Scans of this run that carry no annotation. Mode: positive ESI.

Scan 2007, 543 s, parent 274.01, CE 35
272.19 21
256.05 75
255.22 100
253.93 18
246.90 38
245.90 47
233.02 61
230.97 37
230.10 34
227.79 30
218.22 38
217.27 52
203.26 30
202.10 18
201.18 31
199.17 28
177.41 25
172.30 19
163.30 35
157.33 17
135.32 20
121.02 21

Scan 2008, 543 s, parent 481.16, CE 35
465.62 4
463.53 18
462.74 6
461.79 3
457.64 5
456.96 3
452.83 2
452.20 3
448.72 4
445.87 7
444.98 2
439.88 100
437.45 5
435.75 4
434.90 6
371.86 3
318.95 6
309.21 4

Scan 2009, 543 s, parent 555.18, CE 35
542.74 8
539.59 35
537.67 17
537.03 24
536.22 29
525.40 7
522.59 12
519.96 30
519.04 10
508.86 17
508.23 6
461.02 7
457.76 9
441.76 6
440.59 7
408.81 16
371.98 95
371.07 100
356.15 24
355.19 13
297.72 7
268.26 8

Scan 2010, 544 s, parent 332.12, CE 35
332.01 8
328.02 6
325.87 6
323.68 12
318.94 9
316.95 30
314.99 7
314.00 20
308.58 19
305.04 9
304.16 26
302.93 6
302.08 8
296.11 8
290.79 100
289.05 11
287.74 29
286.09 22
276.89 6
275.97 16
258.05 13
194.08 14

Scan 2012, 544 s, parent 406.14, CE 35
398.32 21
397.70 8
392.05 13
390.92 37
390.06 18
387.59 30
376.91 11
375.68 6
374.78 8
369.40 15
364.96 48
362.07 9
360.55 6
350.96 6
349.99 11
316.85 100
291.91 23
272.98 9
259.85 9
252.25 10
239.03 11
228.24 7

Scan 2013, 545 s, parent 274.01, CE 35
273.86 23
265.38 18
264.54 18
262.66 20
257.90 18
256.10 100
255.24 70
250.91 29
246.94 24
246.12 80
245.37 29
242.29 41
232.99 77
232.12 34
230.02 63
227.92 27
218.18 28
217.43 46
203.20 43
200.26 17
175.24 16
163.31 35

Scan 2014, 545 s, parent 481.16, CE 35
471.87 3
465.85 5
463.36 28
457.29 5
452.93 2
451.89 3
448.95 3
446.03 10
442.97 2
440.47 3
439.84 100
435.79 3
434.90 4
423.12 2
422.15 2
372.06 6
369.28 4
318.88 5
297.89 2
297.17 3
281.20 3
224.14 3

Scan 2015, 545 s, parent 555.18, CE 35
546.20 13
543.31 19
539.79 50
538.68 22
537.69 21
536.96 40
533.76 15
532.73 23
527.33 20
520.20 19
519.55 29
513.69 25
511.08 21
508.84 48
457.72 15
452.75 13
426.92 41
408.75 39
372.06 100
371.03 87
356.20 22
355.12 16

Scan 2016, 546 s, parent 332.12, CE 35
331.87 8
328.25 9
322.51 12
317.14 16
316.25 56
314.02 38
311.77 9
310.79 11
308.61 10
304.92 9
303.95 15
290.99 100
288.98 7
288.21 33
286.98 9
286.10 24
276.32 7
275.48 7
260.22 20
254.16 9
219.92 9
212.12 9

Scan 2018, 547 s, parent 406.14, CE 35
390.91 40
387.75 32
385.98 11
382.78 17
380.90 18
376.27 10
374.27 11
364.93 44
364.17 28
362.96 12
361.65 10
359.98 8
352.43 9
341.51 13
336.80 8
332.80 8
327.15 8
321.49 18
319.15 12
316.89 100
315.76 23
312.02 24

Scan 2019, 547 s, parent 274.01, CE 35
267.07 19
256.02 94
255.22 98
250.87 25
246.84 96
245.94 68
233.78 19
232.99 100
232.07 44
230.85 44
229.96 52
217.34 25
215.34 21
203.13 33
202.09 32
201.08 32
200.10 20
191.07 21
177.22 24
163.33 21
135.28 24
95.07 24

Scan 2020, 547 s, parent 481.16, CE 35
466.94 5
466.00 3
463.81 8
463.18 15
457.67 5
456.80 5
445.82 10
439.95 100
435.81 3
434.92 10
406.83 2
388.23 3
380.71 4
372.00 5
369.29 3
364.69 3
361.96 3
318.99 3
298.18 6

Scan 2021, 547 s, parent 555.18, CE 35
543.14 9
540.71 21
539.65 28
538.14 10
537.27 56
536.33 12
534.86 19
527.01 7
526.23 14
523.10 7
519.89 42
511.30 14
508.94 11
490.07 19
468.61 17
457.93 7
408.80 15
399.89 7
372.10 100
371.15 88
369.27 7
356.05 27

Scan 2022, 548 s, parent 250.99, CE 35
250.80 5
243.20 16
241.02 6
235.00 100
233.91 2
233.05 78
227.95 2
223.02 26
210.04 18
209.02 7
208.24 2
207.11 11
204.99 8
180.24 4
176.18 3
174.10 15
173.11 5
136.15 5
117.13 4
116.18 3
115.09 5

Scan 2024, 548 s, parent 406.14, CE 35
398.32 16
391.89 4
391.08 14
389.02 12
388.25 23
385.74 9
382.47 44
378.54 16
377.64 17
368.00 14
365.87 4
364.95 47
364.23 6
362.78 8
361.91 24
329.89 7
316.91 100
315.92 8
312.87 4
302.21 3
260.47 4
165.19 11

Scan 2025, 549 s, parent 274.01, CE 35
259.02 15
256.18 64
255.34 100
250.94 14
246.81 20
245.87 38
245.04 19
242.26 13
233.94 16
232.92 69
231.08 39
230.24 43
217.19 31
204.09 14
203.28 48
201.18 20
199.17 15
191.27 39
177.14 16
163.19 23
161.18 14
149.20 13

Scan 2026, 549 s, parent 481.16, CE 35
465.98 4
465.28 6
463.75 12
463.01 12
457.52 12
454.84 3
452.34 5
445.80 11
439.94 100
439.31 5
437.14 2
434.81 9
390.79 3
372.10 3
318.89 2

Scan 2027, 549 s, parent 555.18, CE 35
548.67 23
543.00 14
539.79 22
539.04 10
537.17 30
536.14 9
531.27 10
519.84 12
508.97 19
508.34 6
495.93 7
493.78 8
481.90 8
478.85 4
475.00 7
462.12 11
408.84 12
372.08 100
370.93 34
356.06 16
355.24 22
219.79 5

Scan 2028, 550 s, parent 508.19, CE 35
462.57 54
461.87 14
444.85 100
429.14 4
371.04 77
370.42 4
355.05 4
298.89 2
296.95 38
281.17 14
223.05 30
207.10 6
167.04 8
149.12 10

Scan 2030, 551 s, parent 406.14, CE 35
391.86 27
390.86 24
390.06 7
387.97 14
381.01 9
379.89 12
377.89 10
365.04 63
363.14 6
362.49 11
361.72 10
359.97 14
346.13 8
344.77 12
343.66 14
327.57 7
321.10 5
319.03 9
317.86 13
316.77 100
312.07 6
294.87 5

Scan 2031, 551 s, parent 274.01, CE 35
273.87 9
262.99 11
259.16 17
256.17 38
255.19 100
252.81 12
250.84 10
246.96 16
246.10 35
232.96 46
231.93 27
230.98 25
230.14 15
229.51 12
227.64 15
217.99 20
217.14 33
203.23 13
201.32 17
177.14 19
163.20 11
149.13 8

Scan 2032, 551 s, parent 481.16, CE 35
466.66 4
465.90 7
464.94 5
463.56 22
457.04 7
454.75 8
453.19 5
448.94 5
445.85 15
443.08 2
439.85 100
435.84 5
434.90 15
371.90 6
368.30 2
224.17 3

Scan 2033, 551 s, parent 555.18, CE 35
548.59 8
542.50 8
540.89 4
539.77 12
538.10 5
537.31 11
536.39 8
535.57 5
519.82 19
513.49 7
511.87 8
508.63 7
499.53 8
483.56 5
467.75 4
458.35 5
442.35 8
419.48 5
372.03 100
370.98 44
359.54 6
356.19 9

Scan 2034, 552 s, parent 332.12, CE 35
325.24 20
321.63 12
317.36 13
316.65 46
314.25 43
308.75 20
306.05 18
305.06 27
303.98 57
296.07 12
294.10 13
290.86 100
289.81 28
288.98 32
287.85 49
286.09 12
285.45 25
277.02 20
273.97 32
263.03 10
260.13 12
227.57 11

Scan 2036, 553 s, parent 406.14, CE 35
403.86 10
399.21 17
390.92 29
389.96 10
384.40 25
380.29 25
378.80 21
378.01 30
377.32 11
369.37 24
364.78 20
362.79 10
361.95 26
359.83 34
331.89 11
327.13 18
318.18 13
316.87 100
315.85 24
291.78 13
255.23 14
145.26 11

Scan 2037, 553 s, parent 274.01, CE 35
256.15 36
255.30 100
253.78 17
249.11 14
247.96 10
246.87 25
245.97 35
245.00 13
233.04 70
232.03 14
230.96 27
230.08 36
217.17 22
203.49 11
201.96 11
191.15 15
185.22 11
172.99 26
163.08 15
149.18 28
145.00 10
131.38 11

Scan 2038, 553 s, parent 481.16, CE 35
473.44 2
471.74 3
465.85 5
464.02 6
463.31 18
462.33 2
457.11 3
452.76 4
446.02 8
445.01 2
439.82 100
436.82 3
435.83 2
434.85 12
406.64 4
397.15 2
376.11 3
371.92 7
318.71 3
257.07 2
208.19 2

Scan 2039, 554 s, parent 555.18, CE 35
542.72 13
539.87 28
538.03 18
537.12 19
536.15 11
530.97 7
525.74 9
519.71 26
516.97 7
513.78 8
511.25 13
509.48 7
508.72 24
481.81 7
467.64 10
452.42 8
446.09 9
371.97 100
370.84 35
356.05 18
354.98 16
338.32 6

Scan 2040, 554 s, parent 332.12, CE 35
328.08 13
323.55 11
317.68 24
316.87 21
315.92 17
314.44 27
313.59 11
311.50 9
308.74 16
307.25 10
305.08 13
303.82 26
301.64 18
296.89 20
290.83 100
287.94 13
286.09 12
275.81 31
258.22 13
249.27 10
244.03 10
205.46 15

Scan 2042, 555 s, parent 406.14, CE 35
391.82 9
391.09 24
390.11 6
388.95 10
388.12 10
386.05 13
380.56 12
379.91 5
376.77 7
364.83 28
362.65 6
362.01 10
361.35 21
359.89 9
350.87 4
349.96 8
335.14 7
334.07 7
316.88 100
315.87 27
190.00 9
161.07 8

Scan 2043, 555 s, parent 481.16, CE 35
465.80 4
464.26 2
463.56 18
462.95 15
457.23 3
456.53 5
452.52 5
446.01 13
444.82 4
439.94 100
438.07 4
435.76 5
434.84 6
419.14 4
390.97 4
371.86 5

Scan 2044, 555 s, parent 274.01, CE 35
264.18 18
258.45 12
256.11 46
255.38 100
250.85 13
248.97 11
246.95 43
246.09 51
245.27 14
233.05 36
232.12 33
230.92 17
230.05 24
227.91 25
217.18 17
210.12 20
203.21 13
201.17 21
191.31 15
163.18 13
161.33 13
149.14 18

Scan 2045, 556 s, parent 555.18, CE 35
543.75 7
542.43 16
540.68 7
539.73 27
538.44 19
537.48 26
536.56 32
534.73 8
526.74 19
519.92 50
518.95 10
514.19 6
509.00 28
508.00 14
491.31 11
475.53 6
457.55 22
408.92 6
371.99 100
371.18 60
356.14 29
355.10 16

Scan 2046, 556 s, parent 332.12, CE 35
331.87 19
328.28 17
323.94 15
322.88 19
317.95 24
317.01 50
314.40 16
313.77 50
311.48 13
309.23 15
308.63 24
306.98 13
303.72 13
302.94 19
290.86 100
288.85 28
288.03 25
287.06 13
286.01 29
275.32 16
237.85 15
226.09 16

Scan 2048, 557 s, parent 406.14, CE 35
406.12 16
396.79 17
391.95 12
391.07 34
390.21 67
389.13 12
388.35 21
387.73 19
382.77 14
380.03 16
377.50 29
364.82 100
362.80 45
360.71 19
355.84 34
349.09 42
342.00 12
331.86 26
328.21 20
316.98 73
316.27 32
235.05 16

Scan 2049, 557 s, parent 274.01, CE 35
262.88 18
259.01 22
255.99 100
255.21 99
247.94 27
247.00 66
245.98 82
244.00 17
233.86 25
232.96 72
232.02 22
230.07 71
228.03 33
217.24 27
204.18 22
203.12 41
201.17 32
191.21 26
189.28 20
177.31 21
163.16 23
147.38 18

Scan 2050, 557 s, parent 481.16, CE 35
466.12 7
463.81 15
463.10 16
457.15 8
453.19 3
452.38 4
446.04 12
443.06 3
439.90 100
437.90 4
436.91 4
435.76 9
434.99 9
420.13 4
390.86 3
372.06 7
330.69 3
318.89 4
298.16 4
297.09 3
224.09 4
149.06 3

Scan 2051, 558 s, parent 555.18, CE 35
543.29 12
542.54 5
539.55 28
537.21 21
536.29 17
534.63 11
519.96 24
519.11 7
514.32 5
510.50 11
509.23 5
508.57 21
483.20 9
474.05 6
463.60 4
461.39 10
408.88 12
393.25 4
372.00 100
370.86 66
356.15 19
355.13 14

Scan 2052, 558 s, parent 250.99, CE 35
250.93 5
243.65 7
243.05 14
242.39 3
240.97 10
236.05 4
234.97 100
233.03 77
227.82 4
224.12 4
222.87 24
210.00 15
209.00 9
208.26 2
207.11 9
206.07 3
204.99 5
180.18 2
174.13 9
172.45 2
166.07 6
136.10 3

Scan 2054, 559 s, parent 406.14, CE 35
391.94 15
390.83 34
390.03 20
387.81 55
385.44 6
384.33 19
380.83 12
379.53 15
376.05 17
375.28 8
370.02 5
364.84 19
362.94 9
362.15 10
361.25 11
327.02 7
321.14 7
316.83 100
315.73 9
309.75 9
307.86 19
196.49 7

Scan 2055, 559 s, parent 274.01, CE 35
256.02 100
255.11 83
248.06 19
246.87 28
245.91 24
232.99 44
231.15 45
229.91 41
227.96 16
217.37 36
203.20 20
202.14 22
201.09 34
191.27 17
189.14 41
185.21 15
163.39 16
162.68 15
161.11 17
149.11 26
135.27 18
119.17 15

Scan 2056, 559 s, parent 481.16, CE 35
465.89 10
464.71 3
463.44 34
462.12 3
457.44 7
455.71 4
452.80 5
446.06 8
445.36 9
439.86 100
438.07 5
435.76 8
434.78 9
408.58 3
372.06 4
371.07 3
364.06 3
338.18 3
318.90 6
297.99 3
256.97 3
240.54 4

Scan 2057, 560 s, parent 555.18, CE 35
549.44 10
548.80 28
542.55 10
540.75 15
539.77 28
538.53 18
537.65 11
536.96 45
519.12 15
508.68 42
497.57 13
495.14 23
474.88 11
466.92 12
457.55 13
408.90 23
375.44 10
372.05 100
371.20 78
356.11 30
354.88 16
282.34 13

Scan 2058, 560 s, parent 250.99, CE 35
250.86 5
243.66 6
243.04 19
242.02 3
240.99 4
234.93 100
233.08 28
232.45 4
225.11 2
224.02 4
222.92 28
209.94 7
208.92 11
207.14 14
205.03 4
180.15 5
174.18 6
173.13 2
165.94 2
136.20 3
116.14 2

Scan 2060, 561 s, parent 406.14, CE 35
398.34 21
396.98 50
391.13 34
388.29 7
387.48 22
382.88 12
382.10 7
379.67 8
377.90 23
364.87 11
362.94 8
360.57 12
359.87 7
350.06 9
341.70 9
334.20 33
322.92 18
318.70 6
317.86 19
316.69 100
309.92 14
298.01 8

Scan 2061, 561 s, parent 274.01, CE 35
264.20 23
262.06 17
256.05 100
255.25 90
250.94 31
247.05 45
246.16 24
232.92 44
231.90 28
231.02 42
230.02 45
229.10 19
228.23 16
218.82 19
217.26 23
203.21 33
201.20 57
189.26 17
163.09 46
149.04 32
135.19 21
121.11 16

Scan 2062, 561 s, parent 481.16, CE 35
466.95 2
466.08 3
463.61 10
462.77 4
457.56 4
455.52 2
453.07 2
445.87 11
443.15 2
440.79 2
439.82 100
435.70 4
434.92 11
408.86 2
371.85 2
318.88 3

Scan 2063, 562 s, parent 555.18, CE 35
555.14 6
543.07 17
540.80 10
539.83 42
537.09 49
536.31 10
535.14 16
527.58 7
526.38 16
520.48 12
519.77 44
512.45 18
509.44 12
508.67 21
490.42 14
484.35 7
468.97 8
408.75 9
371.98 100
370.95 60
356.05 38
264.77 6

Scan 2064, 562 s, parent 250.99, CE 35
251.36 5
243.11 27
241.85 2
240.95 6
235.99 3
234.93 100
233.03 28
232.29 4
227.13 2
224.96 3
224.01 5
223.03 23
209.96 4
208.93 9
207.14 10
205.01 7
180.14 5
174.25 4
166.14 3
136.26 5

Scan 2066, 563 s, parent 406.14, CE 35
393.95 9
391.94 14
390.81 14
390.08 11
388.04 22
387.42 16
385.30 5
382.69 9
380.68 10
379.88 10
377.96 7
365.72 9
364.94 19
362.91 36
361.97 24
359.91 6
342.18 6
316.80 100
315.75 13
291.58 6
273.92 4
238.18 4

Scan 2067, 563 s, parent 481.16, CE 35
471.68 2
465.36 2
463.97 3
463.36 19
462.37 2
457.84 6
457.22 5
452.92 3
446.56 3
445.32 8
439.93 100
435.78 4
434.83 6
421.97 2
408.74 2
392.24 2
390.91 3
371.88 4
319.68 2
318.79 6
149.03 2

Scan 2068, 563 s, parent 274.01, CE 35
258.00 24
256.19 75
255.20 100
250.89 30
246.84 38
245.95 64
245.32 19
232.86 56
230.92 50
230.03 24
228.11 34
218.24 24
217.16 87
203.22 22
202.41 36
191.17 28
189.24 24
177.29 28
175.16 35
163.20 59
149.22 33
123.21 19

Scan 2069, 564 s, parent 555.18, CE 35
548.32 6
542.50 26
540.23 14
539.61 9
536.98 9
536.31 16
534.82 7
532.79 14
526.49 15
519.73 31
509.81 14
508.72 28
463.37 5
438.53 6
416.93 5
410.14 14
408.84 16
396.14 5
371.97 100
370.92 40
356.14 18
355.12 6

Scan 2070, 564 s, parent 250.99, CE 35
250.76 6
243.13 25
241.98 4
241.08 5
235.96 2
234.89 100
232.94 62
225.06 3
223.87 4
222.98 27
210.01 8
208.98 8
207.13 8
206.18 3
205.07 5
180.00 5
174.13 6
173.02 3
136.18 4

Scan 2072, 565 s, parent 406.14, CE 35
405.82 3
397.43 9
391.99 4
391.23 8
390.06 15
388.85 3
387.20 4
382.62 11
380.90 3
378.04 5
377.08 14
366.12 13
364.99 49
363.02 6
362.28 23
360.16 6
332.62 5
328.08 10
319.05 2
316.74 100
296.00 10
293.46 8

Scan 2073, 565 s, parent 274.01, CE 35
258.79 15
256.12 44
255.24 100
246.81 41
245.76 38
243.76 13
232.99 64
231.98 28
231.07 36
230.41 25
229.54 21
217.29 42
215.32 14
213.00 16
203.19 36
202.05 12
201.20 24
189.42 21
177.34 15
173.32 13
163.09 24
149.20 15

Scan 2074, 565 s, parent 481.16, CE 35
466.00 4
463.63 26
462.75 12
457.56 9
446.00 7
445.31 5
443.08 3
439.88 100
436.88 4
435.74 7
434.73 10
393.89 3
392.97 2
390.83 7
318.86 6
224.03 2

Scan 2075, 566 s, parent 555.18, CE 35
548.80 20
542.97 27
539.84 13
537.23 32
536.51 15
535.00 11
526.58 9
519.69 22
518.89 7
511.00 10
508.77 22
474.78 17
469.02 7
461.84 21
452.09 12
437.56 12
408.65 14
407.65 9
372.04 100
370.99 67
355.97 17
354.95 25

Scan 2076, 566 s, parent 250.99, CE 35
251.04 7
243.20 24
242.26 7
241.02 5
235.97 3
234.95 100
233.13 34
232.50 7
226.81 3
225.01 3
223.94 3
222.92 31
209.90 5
208.99 10
207.01 9
205.03 3
180.18 5
174.10 3
172.90 2
166.11 3
136.10 5

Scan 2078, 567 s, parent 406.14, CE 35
396.64 3
391.94 7
390.89 9
388.87 9
388.20 5
383.06 6
377.90 6
376.13 4
373.31 3
368.83 5
365.06 14
362.81 18
361.80 6
345.87 8
336.97 3
333.29 4
327.14 6
320.86 7
316.77 100
291.74 8
265.30 4
264.49 8

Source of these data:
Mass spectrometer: LTQ-FT (Thermo Fisher Scientific)
Sample: blank injection
Data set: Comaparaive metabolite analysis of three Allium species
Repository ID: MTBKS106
